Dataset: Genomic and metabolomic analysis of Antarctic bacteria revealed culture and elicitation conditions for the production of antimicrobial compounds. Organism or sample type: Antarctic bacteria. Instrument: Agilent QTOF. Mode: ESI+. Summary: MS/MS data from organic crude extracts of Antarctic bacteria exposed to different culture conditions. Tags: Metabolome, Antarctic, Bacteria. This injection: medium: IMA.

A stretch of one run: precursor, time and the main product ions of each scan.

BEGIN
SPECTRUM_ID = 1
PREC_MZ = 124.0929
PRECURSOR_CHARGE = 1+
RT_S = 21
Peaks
{51.0224, 19}
{51.9405, 32}
{53.0111, 20}
{55.9355, 100}
{56.9627, 16}
{57.9352, 54}
{64.9686, 15}
{67.9377, 26}
{68.0477, 11}
{70.9445, 33}
{77.0367, 24}
{82.9370, 23}
{91.0372, 25}
END

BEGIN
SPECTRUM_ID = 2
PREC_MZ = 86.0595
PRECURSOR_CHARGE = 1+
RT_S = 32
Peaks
{55.9279, 63}
{59.0270, 100}
END

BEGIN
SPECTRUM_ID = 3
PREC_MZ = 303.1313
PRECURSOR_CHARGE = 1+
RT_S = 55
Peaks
{115.0530, 100}
{116.0565, 22}
{140.0463, 32}
{141.0551, 14}
{142.0645, 8}
{154.0620, 8}
{167.0648, 14}
{168.0714, 11}
{181.0724, 7}
{193.0729, 9}
{194.0772, 6}
{195.0885, 22}
{205.0726, 10}
{206.0801, 19}
END

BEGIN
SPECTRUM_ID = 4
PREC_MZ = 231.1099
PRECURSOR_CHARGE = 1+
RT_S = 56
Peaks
{51.0223, 43}
{53.0378, 26}
{60.9887, 27}
{62.9832, 26}
{65.0369, 100}
{77.0383, 84}
{78.0365, 21}
{79.0500, 16}
{91.0563, 90}
{92.0554, 24}
{94.0386, 19}
{103.0533, 20}
{132.0654, 20}
{156.0645, 16}
END

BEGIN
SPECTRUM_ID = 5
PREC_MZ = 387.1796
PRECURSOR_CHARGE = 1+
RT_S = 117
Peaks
{51.0158, 5}
{57.0276, 5}
{69.0246, 7}
{77.0296, 50}
{78.0318, 9}
{79.0448, 32}
{91.0450, 15}
{103.0422, 31}
{105.0574, 100}
{106.0597, 19}
END

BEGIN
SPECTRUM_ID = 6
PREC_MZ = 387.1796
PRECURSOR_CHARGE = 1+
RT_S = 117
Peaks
{51.0172, 7}
{65.0320, 6}
{73.0166, 4}
{77.0305, 51}
{78.0310, 5}
{79.0451, 76}
{80.0489, 5}
{85.0201, 4}
{91.0450, 8}
{103.0417, 29}
{105.0579, 100}
{106.0614, 12}
END
